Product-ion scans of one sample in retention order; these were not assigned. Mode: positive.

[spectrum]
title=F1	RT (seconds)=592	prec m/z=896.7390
picco 111.1167: 6
picco 185.2234: 7
picco 212.1400: 7
picco 227.2362: 10
picco 253.0700: 9
picco 283.2627: 100
picco 284.2657: 11
picco 331.2040: 6
picco 359.2265: 6
picco 361.2313: 6
picco 365.2800: 6
picco 383.2070: 8
picco 415.2580: 6
picco 439.2618: 6
picco 483.3657: 6
picco 484.3977: 7
picco 585.4156: 6
picco 615.4115: 6
picco 877.6229: 6
picco 893.6549: 10
picco 894.6149: 8
picco 896.7332: 44

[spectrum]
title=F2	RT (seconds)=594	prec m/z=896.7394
picco 85.1032: 5
picco 111.0465: 6
picco 141.0929: 6
picco 172.1189: 5
picco 183.2060: 6
picco 199.0933: 5
picco 251.1908: 6
picco 283.2617: 100
picco 284.2657: 37
picco 307.2248: 5
picco 309.2711: 6
picco 315.2947: 7
picco 327.2751: 8
picco 329.2420: 5
picco 371.3103: 5
picco 582.9521: 5
picco 697.5257: 5
picco 718.6649: 6
picco 793.3890: 5
picco 893.6354: 8
picco 894.6819: 7
picco 896.7354: 35

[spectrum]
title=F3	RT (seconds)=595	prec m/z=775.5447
picco 115.0755: 57
picco 117.0947: 58
picco 175.1307: 48
picco 184.0726: 96
picco 233.1725: 32
picco 239.1547: 35
picco 305.2387: 33
picco 309.2807: 29
picco 338.1089: 30
picco 367.0678: 84
picco 423.1305: 73
picco 479.1834: 93
picco 536.2483: 38
picco 553.2623: 51
picco 563.3826: 42
picco 599.4208: 30
picco 609.3263: 100
picco 683.4030: 53
picco 772.6185: 73
picco 773.5339: 34
picco 773.6121: 35
picco 775.5356: 66

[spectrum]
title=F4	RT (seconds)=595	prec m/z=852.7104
picco 133.0851: 14
picco 156.1134: 5
picco 179.1425: 6
picco 184.0806: 6
picco 199.1466: 5
picco 209.1581: 6
picco 231.0662: 9
picco 251.1656: 5
picco 277.2133: 7
picco 283.1390: 6
picco 283.2608: 100
picco 284.2645: 11
picco 335.2208: 8
picco 371.3210: 5
picco 414.2731: 6
picco 681.2791: 5
picco 782.5661: 10
picco 849.6193: 5
picco 849.6897: 11
picco 850.6774: 5
picco 851.0302: 6
picco 852.7107: 25

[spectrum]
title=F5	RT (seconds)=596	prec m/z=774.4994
picco 115.0772: 21
picco 117.0922: 13
picco 157.1225: 14
picco 175.1351: 19
picco 184.0728: 100
picco 185.0750: 29
picco 293.0660: 13
picco 295.2213: 19
picco 321.0628: 34
picco 339.0671: 19
picco 349.0498: 13
picco 349.1228: 16
picco 367.0615: 71
picco 405.1196: 19
picco 423.1287: 50
picco 423.2063: 22
picco 451.1838: 15
picco 536.2546: 17
picco 771.5157: 29
picco 772.0162: 27
picco 772.5239: 23
picco 772.6127: 18

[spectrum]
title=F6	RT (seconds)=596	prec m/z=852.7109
picco 156.1158: 11
picco 193.1172: 6
picco 221.1390: 7
picco 227.2382: 8
picco 251.1175: 6
picco 283.2604: 100
picco 284.2679: 13
picco 285.0005: 7
picco 293.2081: 6
picco 304.2319: 7
picco 315.2881: 6
picco 341.0277: 7
picco 397.2422: 8
picco 423.3307: 6
picco 447.2982: 7
picco 509.3966: 6
picco 554.4253: 9
picco 807.9982: 12
picco 834.6199: 6
picco 849.6849: 9
picco 850.6481: 6
picco 852.7085: 23

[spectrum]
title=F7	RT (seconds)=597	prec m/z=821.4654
picco 109.1035: 5
picco 159.1381: 5
picco 184.0728: 11
picco 215.1830: 5
picco 279.2067: 4
picco 283.1635: 6
picco 316.0401: 6
picco 317.0610: 4
picco 353.0100: 6
picco 355.0088: 5
picco 410.0751: 8
picco 411.0685: 5
picco 627.4019: 5
picco 653.3670: 5
picco 721.3807: 5
picco 788.5377: 4
picco 817.5557: 9
picco 818.0696: 5
picco 819.4497: 10
picco 819.5197: 6
picco 819.5911: 15
picco 821.4639: 100

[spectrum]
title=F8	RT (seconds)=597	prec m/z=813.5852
picco 157.1217: 26
picco 175.1346: 100
picco 184.0724: 54
picco 186.1266: 37
picco 233.1777: 76
picco 264.1812: 25
picco 283.2627: 45
picco 331.2052: 24
picco 349.2521: 28
picco 389.2411: 33
picco 409.0732: 61
picco 447.2838: 39
picco 465.1364: 27
picco 563.3781: 34
picco 595.2761: 48
picco 679.4554: 27
picco 738.5208: 26
picco 810.5914: 44
picco 810.6929: 32
picco 811.1102: 31
picco 811.5342: 47
picco 811.6011: 43

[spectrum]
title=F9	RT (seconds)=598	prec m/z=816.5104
picco 111.1179: 21
picco 117.0921: 34
picco 133.0844: 37
picco 157.1220: 48
picco 184.0719: 50
picco 295.2154: 25
picco 315.0310: 30
picco 336.0050: 23
picco 353.0134: 100
picco 389.2497: 54
picco 409.0737: 33
picco 447.2941: 30
picco 563.3703: 34
picco 621.4133: 23
picco 678.4529: 21
picco 679.4551: 45
picco 737.5025: 22
picco 812.5255: 23
picco 813.5599: 26
picco 813.6368: 59
picco 814.5403: 23
picco 814.6533: 37

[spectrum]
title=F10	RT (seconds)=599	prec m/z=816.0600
picco 117.0909: 28
picco 159.1323: 16
picco 175.1323: 21
picco 183.2114: 13
picco 186.1254: 16
picco 215.1476: 19
picco 234.1760: 15
picco 244.1615: 25
picco 273.1881: 22
picco 302.2015: 14
picco 389.2506: 26
picco 447.2931: 28
picco 503.3306: 14
picco 539.2039: 15
picco 563.3713: 23
picco 595.2803: 15
picco 621.4218: 22
picco 679.4599: 20
picco 812.6160: 15
picco 813.5842: 57
picco 813.6415: 42
picco 816.0565: 100

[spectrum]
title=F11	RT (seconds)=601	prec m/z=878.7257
picco 103.0767: 8
picco 133.0947: 14
picco 147.1136: 7
picco 161.0958: 9
picco 199.1459: 8
picco 211.2035: 8
picco 259.2116: 8
picco 289.1740: 8
picco 309.2778: 100
picco 310.2802: 15
picco 311.2876: 15
picco 312.3077: 9
picco 421.3412: 7
picco 533.3800: 11
picco 598.4832: 8
picco 793.5014: 8
picco 808.5818: 10
picco 809.5975: 11
picco 874.6238: 8
picco 875.6339: 14
picco 876.4675: 8
picco 878.7225: 31

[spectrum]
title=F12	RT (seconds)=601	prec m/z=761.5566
picco 108.0813: 13
picco 115.0761: 30
picco 117.0882: 13
picco 175.1371: 30
picco 184.0725: 100
picco 233.1770: 24
picco 283.2607: 52
picco 325.1961: 21
picco 332.2503: 12
picco 335.2225: 15
picco 367.0820: 17
picco 389.2430: 13
picco 397.3832: 17
picco 409.2664: 18
picco 447.2873: 16
picco 465.3504: 13
picco 465.3801: 13
picco 563.3995: 18
picco 608.9270: 14
picco 758.5609: 16
picco 759.5179: 24
picco 759.5660: 18

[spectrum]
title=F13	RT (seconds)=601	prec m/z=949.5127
picco 95.0502: 7
picco 134.1144: 7
picco 166.0963: 6
picco 201.0392: 6
picco 221.8720: 6
picco 251.1710: 8
picco 264.8480: 6
picco 323.2554: 6
picco 327.2083: 6
picco 351.2643: 9
picco 373.2106: 8
picco 465.3680: 8
picco 521.0715: 6
picco 639.4495: 7
picco 642.4849: 7
picco 649.2500: 6
picco 756.4487: 6
picco 945.7322: 13
picco 946.6537: 11
picco 946.7078: 19
picco 947.7049: 11
picco 949.5107: 100

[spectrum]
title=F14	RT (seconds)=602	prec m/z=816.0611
picco 117.0916: 8
picco 157.1225: 10
picco 186.1249: 15
picco 215.1457: 25
picco 233.1721: 14
picco 244.1637: 19
picco 273.1880: 13
picco 291.2174: 13
picco 302.2043: 10
picco 389.2513: 15
picco 447.2914: 14
picco 505.3370: 16
picco 563.3766: 11
picco 621.4153: 21
picco 679.4661: 11
picco 737.5024: 12
picco 738.5091: 9
picco 813.0764: 12
picco 813.5844: 41
picco 813.6402: 16
picco 814.0837: 11
picco 816.0649: 100

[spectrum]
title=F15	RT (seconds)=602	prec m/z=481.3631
picco 109.0607: 6
picco 116.0501: 5
picco 125.0590: 4
picco 159.1155: 5
picco 163.1548: 4
picco 179.1040: 7
picco 194.1846: 4
picco 206.1295: 4
picco 209.1143: 5
picco 219.2056: 5
picco 223.0555: 4
picco 236.2499: 6
picco 263.0108: 4
picco 327.2575: 4
picco 343.1550: 4
picco 343.2457: 5
picco 458.0452: 5
picco 460.3279: 5
picco 463.3498: 4
picco 478.3557: 4
picco 479.3676: 13
picco 481.3636: 100

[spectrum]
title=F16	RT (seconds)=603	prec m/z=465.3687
picco 96.0861: 5
picco 113.0995: 5
picco 147.1205: 6
picco 162.1367: 4
picco 173.0968: 5
picco 278.2847: 4
picco 313.1812: 4
picco 313.2455: 4
picco 409.3518: 4
picco 448.3201: 5
picco 462.3359: 5
picco 463.3573: 8
picco 465.3679: 100

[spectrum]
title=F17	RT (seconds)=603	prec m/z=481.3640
picco 83.0441: 5
picco 95.0477: 4
picco 107.0876: 6
picco 147.1154: 5
picco 161.0943: 5
picco 163.0804: 7
picco 167.0526: 5
picco 208.1984: 3
picco 245.1456: 4
picco 343.2269: 5
picco 365.1861: 5
picco 381.2651: 3
picco 437.3312: 4
picco 438.3302: 4
picco 479.3712: 7
picco 479.4451: 3
picco 481.3629: 100

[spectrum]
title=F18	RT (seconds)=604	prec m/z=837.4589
picco 134.0886: 4
picco 163.0739: 6
picco 177.1156: 5
picco 179.1617: 4
picco 184.0744: 6
picco 233.1740: 4
picco 275.1926: 4
picco 309.2787: 30
picco 310.2818: 7
picco 311.2945: 10
picco 396.2957: 4
picco 491.3717: 5
picco 505.3497: 5
picco 527.3409: 4
picco 781.4067: 4
picco 782.3965: 5
picco 834.4667: 4
picco 834.5183: 6
picco 835.4710: 7
picco 835.5173: 7
picco 835.5922: 5
picco 837.4604: 100

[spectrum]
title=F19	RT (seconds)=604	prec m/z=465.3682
picco 95.0856: 7
picco 107.0870: 13
picco 109.0987: 6
picco 121.1045: 5
picco 135.1247: 8
picco 156.9908: 5
picco 159.1199: 5
picco 163.0988: 5
picco 184.8874: 7
picco 190.1285: 6
picco 203.1771: 6
picco 210.1631: 6
picco 212.2441: 8
picco 239.1589: 10
picco 262.2446: 5
picco 283.1028: 5
picco 325.2039: 5
picco 341.2439: 5
picco 393.1937: 5
picco 423.3246: 6
picco 463.3198: 5
picco 465.3664: 100

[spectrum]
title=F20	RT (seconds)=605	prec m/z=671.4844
picco 111.0806: 7
picco 121.0725: 7
picco 166.1697: 8
picco 167.0720: 7
picco 232.1443: 7
picco 261.1073: 6
picco 265.1446: 8
picco 280.2596: 7
picco 309.2738: 13
picco 319.1878: 8
picco 335.2122: 12
picco 337.2592: 6
picco 365.1308: 7
picco 374.2372: 6
picco 399.2509: 11
picco 487.3248: 8
picco 593.4240: 8
picco 611.9381: 8
picco 612.4743: 8
picco 650.5914: 7
picco 669.5427: 9
picco 671.4856: 100

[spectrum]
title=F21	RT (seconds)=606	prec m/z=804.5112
picco 115.0759: 14
picco 117.0892: 20
picco 175.1316: 21
picco 233.1715: 13
picco 267.0150: 16
picco 283.2607: 60
picco 295.0132: 14
picco 313.0158: 20
picco 341.0112: 100
picco 342.0169: 14
picco 359.0237: 54
picco 381.1492: 12
picco 389.2647: 12
picco 397.0787: 20
picco 415.0867: 37
picco 465.3637: 16
picco 471.1497: 43
picco 505.3280: 12
picco 527.2106: 37
picco 583.2787: 17
picco 737.5042: 13
picco 801.5588: 13

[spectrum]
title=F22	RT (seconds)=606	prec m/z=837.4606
picco 117.0925: 3
picco 157.1243: 2
picco 219.1221: 2
picco 233.1710: 2
picco 309.2739: 10
picco 310.2829: 4
picco 311.2957: 2
picco 312.3004: 2
picco 365.1352: 3
picco 483.3536: 2
picco 538.2592: 2
picco 640.3318: 2
picco 768.5900: 2
picco 781.4045: 4
picco 782.4212: 3
picco 833.5361: 3
picco 833.6880: 2
picco 834.6903: 7
picco 835.4790: 17
picco 835.5957: 3
picco 835.7052: 3
picco 837.4591: 100

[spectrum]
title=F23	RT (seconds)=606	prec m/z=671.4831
picco 127.0785: 8
picco 153.1287: 8
picco 158.9613: 16
picco 195.1356: 8
picco 207.1268: 9
picco 228.1297: 13
picco 257.0974: 8
picco 272.2574: 8
picco 309.2806: 12
picco 345.2147: 8
picco 366.1414: 9
picco 385.2320: 10
picco 387.1926: 8
picco 391.2440: 14
picco 467.3764: 8
picco 493.3758: 11
picco 668.5116: 15
picco 669.3461: 8
picco 669.4440: 12
picco 669.4960: 9
picco 669.5339: 14
picco 671.4794: 100

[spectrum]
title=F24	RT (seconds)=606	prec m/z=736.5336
picco 85.1017: 9
picco 95.0862: 8
picco 123.0789: 9
picco 129.1066: 8
picco 133.0948: 9
picco 184.0733: 10
picco 189.1658: 8
picco 209.1058: 11
picco 226.9487: 10
picco 244.2120: 9
picco 280.2495: 8
picco 301.2153: 8
picco 304.2543: 10
picco 307.2633: 11
picco 376.2977: 7
picco 423.3710: 10
picco 441.3188: 10
picco 453.2939: 13
picco 497.3261: 9
picco 667.4802: 7
picco 733.4786: 10
picco 736.5284: 100

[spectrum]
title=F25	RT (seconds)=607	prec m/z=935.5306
picco 175.1361: 10
picco 181.0472: 6
picco 184.0717: 6
picco 235.1294: 6
picco 277.1999: 7
picco 309.2740: 7
picco 331.2184: 6
picco 332.2561: 6
picco 379.3953: 6
picco 423.1183: 7
picco 440.3602: 6
picco 447.1834: 6
picco 449.0677: 13
picco 475.3552: 6
picco 506.3582: 7
picco 520.3730: 7
picco 523.1357: 8
picco 576.4362: 6
picco 715.5381: 7
picco 809.5964: 7
picco 933.5210: 50
picco 935.5314: 100

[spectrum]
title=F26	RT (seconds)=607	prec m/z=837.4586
picco 147.1146: 2
picco 233.1723: 3
picco 279.2311: 2
picco 291.2214: 2
picco 309.2755: 12
picco 310.2776: 5
picco 311.2927: 3
picco 365.1373: 2
picco 389.2487: 2
picco 483.3564: 3
picco 538.2726: 3
picco 563.3770: 2
picco 640.3441: 3
picco 751.4665: 2
picco 781.3996: 5
picco 782.4008: 5
picco 833.4671: 3
picco 834.7164: 5
picco 835.4835: 20
picco 835.5806: 3
picco 835.7031: 2
picco 837.4567: 100

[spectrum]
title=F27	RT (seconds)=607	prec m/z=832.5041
picco 279.0815: 15
picco 291.2355: 9
picco 309.2794: 48
picco 335.1463: 18
picco 351.0706: 30
picco 367.0286: 17
picco 407.1370: 12
picco 409.2173: 20
picco 425.1436: 14
picco 435.1190: 10
picco 435.1940: 23
picco 481.2085: 19
picco 509.2910: 14
picco 537.2695: 100
picco 538.2694: 25
picco 549.4208: 10
picco 555.1912: 11
picco 583.2757: 12
picco 639.3315: 79
picco 640.3343: 23
picco 641.3387: 10
picco 829.6251: 11

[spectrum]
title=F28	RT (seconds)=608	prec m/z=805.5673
picco 115.0743: 35
picco 157.0993: 24
picco 175.1327: 100
picco 215.1436: 25
picco 215.1597: 30
picco 233.1723: 33
picco 283.2591: 76
picco 291.2154: 65
picco 341.0070: 30
picco 349.2660: 33
picco 447.2862: 38
picco 465.3371: 25
picco 471.1458: 50
picco 527.2225: 32
picco 528.2124: 25
picco 563.3738: 27
picco 583.2705: 33
picco 619.4084: 24
picco 621.4196: 32
picco 713.4020: 35
picco 802.5385: 37
picco 803.6022: 28

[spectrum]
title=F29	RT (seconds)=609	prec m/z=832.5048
picco 279.0881: 9
picco 280.2264: 7
picco 293.0340: 7
picco 309.2754: 29
picco 335.1499: 10
picco 367.0286: 16
picco 407.1370: 18
picco 409.2186: 15
picco 435.1984: 15
picco 437.2095: 9
picco 438.2118: 7
picco 481.2016: 23
picco 482.2051: 13
picco 537.2664: 100
picco 538.2670: 23
picco 539.2730: 7
picco 583.2720: 9
picco 611.3536: 10
picco 639.3335: 73
picco 640.3347: 15
picco 641.3339: 8
picco 829.6426: 7

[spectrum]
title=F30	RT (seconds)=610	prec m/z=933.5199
picco 122.0949: 4
picco 130.1587: 4
picco 227.1257: 5
picco 229.1469: 4
picco 277.1375: 4
picco 402.2520: 4
picco 405.2266: 4
picco 467.0770: 4
picco 475.2344: 4
picco 481.3515: 6
picco 485.0503: 4
picco 485.2577: 4
picco 489.3963: 4
picco 496.1517: 4
picco 521.1471: 6
picco 522.1437: 8
picco 535.0600: 4
picco 652.2650: 7
picco 930.6475: 5
picco 931.6644: 9
picco 931.7142: 5
picco 933.5129: 100

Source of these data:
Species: Homo sapiens
MS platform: maXis
Study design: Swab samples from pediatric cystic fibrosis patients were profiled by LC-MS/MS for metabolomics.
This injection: method: maXis LC-MS/MS; clinical group: pediatric cystic fibrosis
Title: Pediatric CF samples
